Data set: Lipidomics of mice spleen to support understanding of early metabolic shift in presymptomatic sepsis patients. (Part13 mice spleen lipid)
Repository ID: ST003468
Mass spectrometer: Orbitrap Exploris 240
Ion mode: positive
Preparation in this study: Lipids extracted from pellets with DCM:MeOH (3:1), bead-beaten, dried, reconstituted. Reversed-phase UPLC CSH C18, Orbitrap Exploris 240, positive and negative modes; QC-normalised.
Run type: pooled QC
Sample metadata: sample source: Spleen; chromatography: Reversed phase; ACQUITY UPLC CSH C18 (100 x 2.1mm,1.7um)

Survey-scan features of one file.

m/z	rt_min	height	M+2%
243.183	0.55	3.1e7	-
384.772	0.56	2.0e7	-
485.358	0.56	1.8e7	5
202.180	0.57	4.3e7	-
316.212	0.58	8.5e7	2
599.390	0.59	3.0e7	7
300.199	0.59	1.3e7	-
300.217	0.59	1.2e7	-
221.111	0.60	2.1e8	4
441.788	0.60	1.4e7	-
348.210	0.60	7.2e6	-
238.099	0.61	9.6e8	33
207.057	0.61	4.9e7	30
220.089	0.61	2.8e7	31
202.078	0.61	2.2e7	-
430.243	0.64	3.9e7	3
713.422	0.67	9.9e6	10
205.079	0.72	1.6e8	5
471.073	0.72	1.7e7	51
449.348	0.73	3.4e7	5
393.286	0.73	1.3e7	-
376.259	0.73	1.2e7	-
460.269	0.74	1.6e8	5
453.167	0.74	2.5e7	8
437.193	0.74	9.8e6	-
652.303	0.74	8.7e6	40
415.211	0.76	7.3e8	5
488.301	0.76	3.6e8	6
432.238	0.76	2.1e8	5
474.285	0.76	4.5e7	5
846.442	0.76	3.6e7	16
202.078	0.76	2.1e7	-
281.138	0.76	1.9e7	-
458.254	0.76	1.6e7	-
299.121	0.76	1.1e7	-
295.118	0.76	1.1e7	-
397.201	0.76	1.0e7	-
250.119	0.78	2.6e7	-
355.070	0.83	9.1e6	16
245.111	0.87	1.1e7	5
223.064	0.89	1.6e7	-
568.340	1.01	1.2e7	7
544.340	1.05	5.6e7	6
297.082	1.08	2.2e8	-
223.064	1.08	1.6e8	-
389.112	1.08	1.1e8	19
299.062	1.08	9.2e7	13
371.101	1.08	6.6e7	19
298.082	1.08	4.7e7	-
520.340	1.08	4.4e7	5
299.078	1.08	2.9e7	-
281.051	1.08	2.6e7	-
225.043	1.08	2.5e7	-
224.062	1.08	2.0e7	6
225.060	1.08	1.5e7	-
355.070	1.08	1.4e7	19
411.094	1.08	1.1e7	19
427.068	1.08	9.0e6	22
658.474	1.08	8.7e6	11
614.448	1.10	9.0e6	7
502.293	1.10	8.4e6	6
202.078	1.10	7.6e6	-
434.170	1.11	1.9e7	19
570.421	1.11	8.2e6	7
356.389	1.23	1.2e7	3
330.337	1.30	7.0e6	3
400.342	1.33	2.2e7	4
522.355	1.34	1.2e7	6
496.340	1.35	5.4e7	5
449.079	1.39	1.1e7	25
431.068	1.39	7.2e6	21
529.399	1.42	1.6e7	-
463.130	1.43	7.1e8	25
371.101	1.43	3.8e8	18
297.082	1.43	3.3e8	-
223.064	1.43	2.9e8	-
445.120	1.43	2.7e8	24
480.157	1.43	1.6e8	28
299.062	1.43	1.5e8	-
298.082	1.43	7.4e7	-
355.070	1.43	5.3e7	14
299.078	1.43	4.6e7	6
281.051	1.43	4.1e7	-
225.043	1.43	4.0e7	-
224.062	1.43	3.7e7	7
202.078	1.43	3.1e7	-
300.061	1.43	2.9e7	-
225.060	1.43	2.8e7	-
301.058	1.43	2.0e7	-
467.125	1.43	2.0e7	-
429.089	1.43	1.7e7	25
227.022	1.43	1.3e7	-
282.050	1.43	7.3e6	-
485.113	1.44	2.3e7	24
248.059	1.44	1.1e7	-
604.363	1.45	1.3e7	11
522.204	1.45	1.0e7	28
531.274	1.45	8.5e6	-
508.188	1.46	6.3e7	27
501.086	1.46	1.5e7	-
523.097	1.53	1.7e7	32
540.124	1.53	1.4e7	31
355.070	1.57	1.7e7	17
654.332	1.58	9.8e6	9
445.120	1.79	7.1e6	25
358.368	1.83	8.8e6	3
428.373	1.88	7.6e6	4
523.097	1.89	2.1e7	32
524.371	1.92	2.5e7	5
584.205	2.00	2.9e7	-
583.208	2.01	3.9e7	-
554.176	2.02	1.7e9	34
371.101	2.02	1.5e9	18
537.149	2.02	3.9e8	31
355.070	2.02	1.3e8	20
223.064	2.02	8.0e7	-
445.120	2.02	2.5e7	22
225.043	2.02	2.5e7	-
299.062	2.02	2.3e7	9
297.082	2.02	2.3e7	12
559.131	2.02	2.2e7	-
375.095	2.02	2.1e7	-
315.093	2.02	1.6e7	13
560.132	2.02	1.4e7	23
285.009	2.02	9.3e6	-
227.022	2.02	8.7e6	-
225.061	2.02	8.2e6	-
519.139	2.03	1.4e8	31
202.078	2.03	4.4e7	-
281.052	2.03	1.1e7	-
224.063	2.03	1.0e7	-
582.207	2.04	8.1e7	-
585.205	2.04	1.1e7	-
203.086	2.04	8.8e6	-
596.223	2.05	2.0e7	39
575.105	2.05	1.6e7	42
284.331	2.07	1.2e7	-
691.530	2.17	1.3e7	10
686.574	2.18	1.4e7	10
353.266	2.18	1.2e7	3
745.514	2.18	8.0e6	11
371.101	2.25	1.8e8	19
355.070	2.25	2.8e7	18
440.410	2.26	1.1e8	5
690.141	2.28	8.2e6	52
540.124	2.29	1.5e7	35
523.097	2.29	1.1e7	31
519.139	2.37	1.2e7	30
690.141	2.42	9.4e6	47
429.089	2.43	3.2e7	25
582.207	2.43	1.7e7	33
447.099	2.43	1.5e7	24
447.099	2.61	8.6e6	25
651.123	2.90	1.0e7	-
633.151	2.92	1.7e7	39
268.978	2.92	7.2e6	-
202.078	2.94	7.0e7	-
224.063	2.94	3.1e7	-
225.060	2.94	2.4e7	-
225.043	2.94	1.9e7	-
659.225	2.94	1.6e7	-
429.089	2.94	1.3e7	25
241.074	2.94	1.2e7	-
285.010	2.94	1.0e7	-
297.082	2.94	9.0e6	-
628.195	2.95	3.5e9	44
371.101	2.95	3.7e8	19
223.064	2.95	2.4e8	-
611.168	2.95	1.6e8	38
445.120	2.95	1.2e8	23
593.158	2.95	9.1e7	46
355.070	2.95	7.5e7	18
389.112	2.95	2.6e7	18
649.124	2.95	1.8e7	-
203.086	2.95	1.7e7	-
670.242	2.96	1.9e7	50
299.062	2.96	1.4e7	-
656.226	2.98	1.1e8	41
742.637	3.15	1.5e7	10
381.298	3.16	3.9e7	3
747.592	3.16	9.3e6	12
801.576	3.16	7.7e6	14
690.139	3.19	8.8e6	50
614.143	3.21	6.9e7	39
593.158	3.22	1.3e7	36
550.235	3.23	1.5e7	29
445.120	3.24	4.0e8	25
522.204	3.24	3.4e8	29
429.089	3.24	2.2e7	23
449.115	3.24	9.3e6	-
505.178	3.24	8.9e6	35
202.078	3.24	8.3e6	-
630.173	3.26	1.8e7	47
554.176	3.27	6.2e7	33
519.139	3.27	3.7e7	30
447.099	3.27	1.3e7	21
468.441	3.28	6.3e7	6
503.108	3.28	1.5e7	30
778.212	3.29	7.7e6	62
630.195	3.30	2.0e7	16
611.168	3.30	1.6e7	43
521.117	3.30	1.6e7	33
656.226	3.30	1.3e7	38
568.192	3.30	7.8e6	31
416.373	3.33	9.5e6	-
371.316	3.34	3.2e7	4
393.298	3.35	1.2e7	4
444.405	3.35	7.3e6	6
593.158	3.36	9.0e6	40
371.101	3.45	7.5e7	18
478.178	3.45	6.8e7	25
297.082	3.45	1.3e7	-
355.070	3.45	9.0e6	17
593.158	3.46	2.2e7	20
431.068	3.46	1.7e7	23
656.226	3.46	1.3e7	23
723.588	3.46	8.0e6	13
611.168	3.46	7.8e6	40
538.145	3.47	3.3e7	33
521.118	3.47	1.6e7	29
630.172	3.48	7.7e7	42
595.135	3.48	1.8e7	40
658.203	3.48	1.1e7	47
635.128	3.48	1.1e7	45
538.144	3.59	5.1e8	34
521.118	3.59	3.9e8	33
566.176	3.59	3.3e7	36
299.062	3.59	1.9e7	-
580.192	3.59	9.4e6	35
223.064	3.59	8.5e6	-
202.078	3.59	8.0e6	-
503.107	3.59	7.0e6	23
478.178	3.63	8.3e6	26
459.302	3.70	8.8e6	-
476.329	3.70	8.7e6	-
532.391	3.71	3.0e7	7
540.426	3.72	1.4e7	7
758.276	3.73	2.9e7	-
730.245	3.74	8.8e7	51
723.142	3.74	1.7e7	-
685.187	3.75	5.4e7	57
355.070	3.75	3.3e7	18
429.089	3.75	2.8e7	16
315.093	3.75	2.8e7	16
744.262	3.75	1.9e7	-
359.028	3.75	1.6e7	-
704.294	3.75	1.2e7	-
746.260	3.75	1.0e7	-
519.139	3.75	8.1e6	35
702.214	3.76	4.7e9	53
445.120	3.76	8.8e7	24
371.101	3.76	8.4e7	12
667.177	3.76	8.1e7	49
202.078	3.76	5.6e7	-
223.064	3.76	4.5e7	-
707.168	3.76	2.2e7	54
297.082	3.76	2.1e7	17
299.062	3.76	1.8e7	-
724.143	3.76	1.4e7	-
463.130	3.76	1.3e7	21
203.086	3.76	1.2e7	-
225.043	3.76	1.0e7	-
285.010	3.77	8.0e6	-
725.142	3.78	1.2e7	-
593.158	3.79	3.8e7	36
760.276	3.79	1.6e7	-
745.263	3.79	1.4e7	-
628.195	3.80	2.2e7	47
688.162	3.97	5.6e7	49
822.147	4.04	1.0e7	62
669.155	4.05	1.4e7	51
732.222	4.05	1.1e7	52
706.192	4.05	1.0e7	19
760.254	4.05	7.2e6	49
852.230	4.10	7.3e6	65
667.176	4.13	5.8e7	46
595.137	4.13	1.5e7	-
730.245	4.13	1.4e7	54
706.212	4.13	9.6e6	11
596.139	4.13	9.4e6	-
519.139	4.16	1.4e8	30
624.255	4.16	3.3e7	36
371.101	4.16	1.0e7	20
596.223	4.17	9.2e8	38
503.107	4.17	9.2e6	25
202.078	4.18	8.9e6	-
822.147	4.20	7.0e6	67
642.211	4.22	1.1e7	44
730.245	4.27	1.2e7	50
685.187	4.27	9.4e6	50
667.177	4.27	9.2e6	45
762.180	4.36	1.7e8	58
822.147	4.38	1.0e7	64
790.212	4.40	1.2e7	62
667.177	4.43	1.4e7	47
780.191	4.43	1.1e7	62
552.197	4.48	1.7e8	35
371.101	4.48	3.1e7	19
445.120	4.48	1.3e7	23
801.552	4.52	1.0e7	18
612.163	4.57	8.5e8	44
595.137	4.57	4.3e7	39
640.195	4.57	1.9e7	39
202.078	4.57	7.6e6	-
299.062	4.57	7.2e6	-
552.197	4.72	6.2e7	33
776.160	4.75	2.3e7	-
777.159	4.75	1.9e7	-
778.157	4.75	1.7e7	-
820.282	4.75	1.2e7	-
202.078	4.76	5.9e7	-
371.101	4.76	2.9e7	19
445.120	4.76	2.2e7	28
359.028	4.76	1.5e7	-
429.089	4.76	1.0e7	25
297.082	4.76	7.1e6	-
741.195	4.77	6.4e7	-
355.070	4.77	2.4e7	21
223.064	4.77	9.8e6	-
776.233	4.78	4.5e9	60
742.196	4.78	5.4e7	43
781.186	4.78	1.9e7	56
299.062	4.78	1.9e7	19
203.086	4.78	1.1e7	-
389.112	4.78	9.4e6	-
503.107	4.78	8.0e6	27
797.161	4.79	2.3e7	67
804.264	4.80	9.0e7	55
832.295	4.80	5.3e7	54
818.281	4.80	2.2e7	-
670.467	4.83	1.1e7	-
726.530	4.84	1.0e7	15
552.197	4.88	3.7e7	33
762.180	4.94	2.5e8	58
702.214	4.95	1.1e7	56
745.154	4.95	1.0e7	55
836.199	4.98	1.6e7	70
568.457	5.02	1.4e7	8
519.139	5.02	1.2e7	32
686.183	5.27	2.5e7	48
669.155	5.27	8.3e6	48
762.180	5.31	2.4e8	57
804.226	5.31	9.9e6	61
783.110	5.31	9.1e6	65
767.135	5.31	7.7e6	59
818.242	5.31	7.6e6	56
790.211	5.33	2.6e7	58
854.569	5.39	8.1e6	20
670.242	5.44	1.0e9	48
593.158	5.44	3.2e7	42
698.273	5.44	3.1e7	48
912.197	5.44	1.9e7	77
202.078	5.44	1.0e7	-
355.070	5.45	9.6e6	18
716.229	5.48	9.2e6	52
762.180	5.57	5.3e7	59
790.212	5.57	1.4e7	56
818.241	5.57	8.1e6	68
968.260	5.68	8.1e6	75
912.197	5.69	2.7e7	77
940.228	5.69	8.8e6	74
714.214	5.75	1.2e7	53
686.182	5.76	5.5e8	50
742.245	5.76	4.3e7	55
780.554	5.76	1.2e7	15
830.569	5.76	1.2e7	18
836.199	5.79	2.7e7	62
912.197	5.85	4.8e7	80
968.260	5.85	1.7e7	79
940.229	5.87	1.5e7	73
626.215	5.89	3.0e8	45
371.101	5.90	1.4e7	18
654.247	5.90	1.2e7	42
762.180	5.99	5.7e7	58
756.554	6.00	1.7e7	11
593.158	6.01	2.4e7	40
702.214	6.09	3.0e7	48
686.186	6.09	1.3e7	-
595.136	6.09	9.5e6	49
806.570	6.10	5.0e7	14
685.187	6.10	1.5e7	-
687.185	6.10	9.8e6	-
892.300	6.14	2.0e7	-
359.028	6.14	1.2e7	-
851.167	6.15	1.4e7	-
852.164	6.15	1.3e7	-
285.010	6.15	7.4e6	-
850.252	6.16	3.6e9	70
815.214	6.16	3.2e7	64
871.180	6.16	1.8e7	63
371.101	6.16	1.2e7	29
203.086	6.16	1.0e7	-
268.978	6.16	7.6e6	-
202.078	6.18	4.5e7	-
355.070	6.18	2.3e7	20
299.062	6.18	1.5e7	16
891.276	6.18	7.0e6	-
878.283	6.19	7.8e7	67
445.120	6.19	1.0e7	27
906.314	6.22	5.9e7	69
